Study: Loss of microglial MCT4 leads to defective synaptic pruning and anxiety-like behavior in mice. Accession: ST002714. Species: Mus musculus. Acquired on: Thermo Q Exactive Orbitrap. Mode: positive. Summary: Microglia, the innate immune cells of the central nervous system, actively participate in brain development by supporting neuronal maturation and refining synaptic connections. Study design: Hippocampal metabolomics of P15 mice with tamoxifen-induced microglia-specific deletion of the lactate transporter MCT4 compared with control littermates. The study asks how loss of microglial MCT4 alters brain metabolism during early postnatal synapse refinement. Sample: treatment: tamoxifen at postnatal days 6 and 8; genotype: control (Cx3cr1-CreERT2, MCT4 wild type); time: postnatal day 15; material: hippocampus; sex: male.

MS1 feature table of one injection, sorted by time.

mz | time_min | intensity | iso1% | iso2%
135.946 | 1.55 | 2.8e4 | - | -
157.974 | 1.57 | 2.1e5 | - | -
113.968 | 1.57 | 1.2e5 | - | -
382.837 | 1.57 | 6.6e4 | - | -
326.920 | 1.57 | 6.5e4 | - | -
77.001 | 1.57 | 5.3e4 | - | -
315.064 | 1.57 | 5.1e4 | - | -
138.986 | 1.57 | 4.5e4 | - | -
329.918 | 1.57 | 4.5e4 | - | -
178.549 | 1.57 | 4.4e4 | - | -
143.011 | 1.57 | 4.3e4 | - | -
224.996 | 1.57 | 4.2e4 | - | -
118.032 | 1.57 | 3.8e4 | - | -
132.066 | 1.57 | 3.4e4 | - | -
139.112 | 1.57 | 3.2e4 | - | -
78.500 | 1.57 | 3.0e4 | - | -
152.057 | 1.57 | 2.9e4 | - | -
228.232 | 1.57 | 2.9e4 | - | -
242.100 | 1.57 | 1.9e5 | - | -
99.514 | 1.57 | 7.9e4 | - | -
227.201 | 1.57 | 4.5e4 | - | -
141.965 | 1.57 | 4.0e4 | - | -
235.031 | 1.57 | 3.9e4 | - | -
236.957 | 1.57 | 3.9e4 | - | -
212.001 | 1.57 | 3.8e4 | - | -
183.138 | 1.57 | 3.6e4 | - | -
300.920 | 1.57 | 3.4e4 | - | -
155.001 | 1.58 | 3.8e4 | - | -
77.999 | 1.59 | 5.9e5 | - | -
100.011 | 1.59 | 4.5e5 | - | -
101.509 | 1.59 | 4.3e4 | - | -
143.963 | 1.59 | 3.1e4 | - | -
97.534 | 1.59 | 2.5e4 | - | -
157.123 | 1.59 | 2.5e4 | - | -
156.966 | 1.59 | 9.0e4 | - | -
111.023 | 1.59 | 6.9e4 | - | -
82.019 | 1.59 | 3.2e4 | - | -
125.972 | 1.59 | 3.0e4 | - | -
138.055 | 1.59 | 2.7e4 | - | -
112.520 | 1.60 | 4.9e4 | - | -
117.970 | 1.60 | 3.9e4 | - | -
111.081 | 1.60 | 2.7e4 | - | -
170.961 | 1.61 | 3.9e4 | - | -
131.979 | 1.61 | 3.6e4 | - | -
84.081 | 1.61 | 6.7e4 | - | -
164.136 | 1.62 | 4.9e4 | - | -
230.009 | 1.62 | 3.4e4 | - | -
159.006 | 1.62 | 3.1e4 | - | -
243.017 | 1.62 | 2.8e4 | - | -
224.128 | 1.62 | 3.7e5 | 14 | -
307.083 | 1.62 | 2.0e5 | - | -
283.263 | 1.62 | 1.0e5 | - | -
331.915 | 1.62 | 5.5e4 | - | -
157.086 | 1.62 | 4.6e4 | - | -
286.855 | 1.62 | 3.9e4 | - | -
288.942 | 1.62 | 3.4e4 | - | -
199.169 | 1.62 | 3.3e4 | - | -
191.935 | 1.62 | 2.9e4 | - | -
276.897 | 1.63 | 1.1e5 | - | -
182.977 | 1.63 | 1.1e5 | - | -
134.973 | 1.63 | 9.9e4 | - | -
183.982 | 1.63 | 5.0e4 | - | -
169.123 | 1.63 | 4.4e4 | - | -
180.160 | 1.63 | 4.2e4 | - | -
133.975 | 1.63 | 8.1e4 | - | -
177.980 | 1.63 | 6.8e4 | - | -
173.117 | 1.63 | 5.0e4 | - | -
115.029 | 1.63 | 4.7e4 | - | -
229.975 | 1.63 | 4.5e4 | - | -
226.016 | 1.63 | 3.9e4 | - | -
125.964 | 1.63 | 3.8e4 | - | -
227.128 | 1.63 | 3.6e4 | - | -
97.040 | 1.63 | 3.6e4 | - | -
153.011 | 1.63 | 3.4e4 | - | -
288.891 | 1.63 | 3.3e4 | - | -
132.066 | 1.63 | 3.3e4 | - | -
199.076 | 1.63 | 3.3e4 | - | -
209.154 | 1.63 | 2.8e4 | - | -
182.996 | 1.64 | 6.2e4 | - | -
136.076 | 1.64 | 3.8e4 | - | -
98.517 | 1.66 | 5.0e4 | - | -
241.216 | 1.66 | 4.4e4 | - | -
391.284 | 1.66 | 3.8e4 | - | -
184.986 | 1.66 | 3.8e5 | - | -
186.981 | 1.66 | 1.6e5 | - | -
113.060 | 1.66 | 1.3e5 | - | -
215.016 | 1.66 | 7.8e4 | - | -
287.980 | 1.66 | 7.0e4 | - | -
115.979 | 1.66 | 5.7e4 | - | -
149.024 | 1.66 | 4.9e4 | - | -
131.969 | 1.66 | 3.8e4 | - | -
137.096 | 1.66 | 3.6e4 | - | -
144.066 | 1.66 | 3.1e4 | - | -
305.098 | 1.67 | 2.8e5 | - | -
322.077 | 1.67 | 2.4e5 | - | -
104.107 | 1.67 | 1.1e5 | - | -
327.080 | 1.67 | 9.7e4 | - | -
344.059 | 1.67 | 8.7e4 | - | -
169.086 | 1.67 | 8.2e4 | - | -
81.070 | 1.67 | 6.9e4 | - | -
113.007 | 1.67 | 6.4e4 | - | -
141.953 | 1.67 | 4.8e4 | - | -
211.132 | 1.67 | 4.2e4 | - | -
112.510 | 1.67 | 3.6e4 | - | -
83.086 | 1.67 | 3.2e4 | - | -
140.991 | 1.67 | 2.8e4 | - | -
125.972 | 1.67 | 2.8e4 | - | -
127.076 | 1.67 | 1.1e5 | - | -
200.526 | 1.67 | 6.8e4 | - | -
135.044 | 1.67 | 6.3e4 | - | -
155.071 | 1.67 | 3.7e4 | - | -
157.123 | 1.67 | 3.5e4 | - | -
109.065 | 1.67 | 2.8e4 | - | -
115.964 | 1.68 | 2.9e5 | - | -
129.959 | 1.68 | 3.7e4 | - | -
117.960 | 1.69 | 1.3e5 | - | -
183.985 | 1.69 | 9.7e4 | - | -
146.165 | 1.69 | 6.3e5 | - | -
203.223 | 1.69 | 6.2e5 | 11 | -
208.133 | 1.69 | 3.4e5 | - | -
98.014 | 1.69 | 3.2e5 | - | -
129.139 | 1.69 | 2.0e5 | - | -
189.124 | 1.69 | 1.5e5 | - | -
247.167 | 1.69 | 1.0e5 | - | -
111.023 | 1.69 | 9.7e4 | - | -
155.107 | 1.69 | 8.5e4 | - | -
93.602 | 1.69 | 6.4e4 | - | -
113.036 | 1.69 | 6.2e4 | - | -
132.102 | 1.69 | 4.6e4 | - | -
151.036 | 1.70 | 6.1e5 | - | -
73.532 | 1.70 | 2.2e5 | - | -
83.536 | 1.70 | 1.4e5 | - | -
128.020 | 1.70 | 1.1e5 | - | -
83.039 | 1.70 | 9.3e4 | - | -
182.979 | 1.70 | 9.3e4 | - | -
100.025 | 1.70 | 9.3e4 | - | -
82.014 | 1.70 | 8.0e4 | - | -
135.992 | 1.70 | 5.5e4 | - | -
85.089 | 1.70 | 4.6e4 | - | -
115.968 | 1.70 | 4.2e4 | - | -
173.079 | 1.70 | 4.0e4 | - | -
141.051 | 1.70 | 1.3e5 | - | -
157.084 | 1.70 | 1.2e5 | - | -
261.131 | 1.71 | 4.3e5 | - | -
232.155 | 1.71 | 4.1e5 | - | -
95.044 | 1.71 | 3.6e5 | - | -
136.062 | 1.71 | 2.9e5 | - | -
94.547 | 1.71 | 1.9e5 | - | -
120.015 | 1.71 | 4.9e4 | - | -
275.110 | 1.71 | 6.1e5 | - | -
229.155 | 1.71 | 4.2e5 | - | -
253.128 | 1.71 | 3.5e5 | - | -
146.060 | 1.72 | 5.8e5 | - | -
118.065 | 1.72 | 2.2e5 | - | -
242.011 | 1.72 | 2.0e5 | - | -
261.145 | 1.72 | 1.6e5 | - | -
83.038 | 1.72 | 9.0e4 | - | -
319.137 | 1.72 | 5.8e5 | - | -
110.016 | 1.72 | 4.1e5 | - | -
94.546 | 1.72 | 3.3e5 | - | -
183.102 | 1.72 | 3.0e5 | - | -
164.067 | 1.72 | 2.8e5 | - | -
136.112 | 1.72 | 1.4e5 | - | -
231.171 | 1.72 | 1.2e5 | - | -
327.202 | 1.73 | 2.8e5 | - | -
229.137 | 1.73 | 7.7e4 | - | -
857.370 | 1.74 | 2.4e5 | - | -
714.642 | 1.74 | 2.3e5 | - | -
349.184 | 1.74 | 2.0e5 | - | -
641.575 | 1.74 | 1.2e5 | - | -
100.076 | 1.74 | 9.7e4 | - | -
99.081 | 1.74 | 7.4e4 | - | -
246.170 | 1.74 | 6.8e5 | - | -
90.009 | 1.74 | 4.2e5 | - | -
225.110 | 1.74 | 3.6e5 | - | -
102.533 | 1.74 | 2.7e5 | - | -
212.012 | 1.74 | 2.2e5 | - | -
659.826 | 1.74 | 1.7e5 | - | -
714.559 | 1.74 | 1.7e5 | - | -
857.470 | 1.74 | 1.7e5 | - | -
90.006 | 1.74 | 1.5e5 | - | -
167.107 | 1.74 | 1.4e5 | - | -
857.271 | 1.74 | 1.1e5 | - | -
112.520 | 1.74 | 1.1e5 | - | -
89.504 | 1.74 | 8.4e4 | - | -
89.060 | 1.74 | 7.3e4 | - | -
476.307 | 1.75 | 6.6e5 | - | -
446.260 | 1.75 | 5.2e5 | - | -
659.978 | 1.75 | 1.1e5 | - | -
227.983 | 1.75 | 9.2e4 | - | -
520.333 | 1.75 | 2.8e5 | - | -
490.286 | 1.75 | 2.1e5 | - | -
174.999 | 1.75 | 1.2e5 | - | -
114.091 | 1.76 | 6.0e5 | - | -
210.135 | 1.76 | 3.5e5 | - | -
190.090 | 1.76 | 1.9e5 | - | -
89.008 | 1.76 | 1.2e5 | - | -
183.986 | 1.76 | 1.1e5 | - | -
146.981 | 1.76 | 6.8e5 | - | -
157.989 | 1.76 | 5.2e5 | - | -
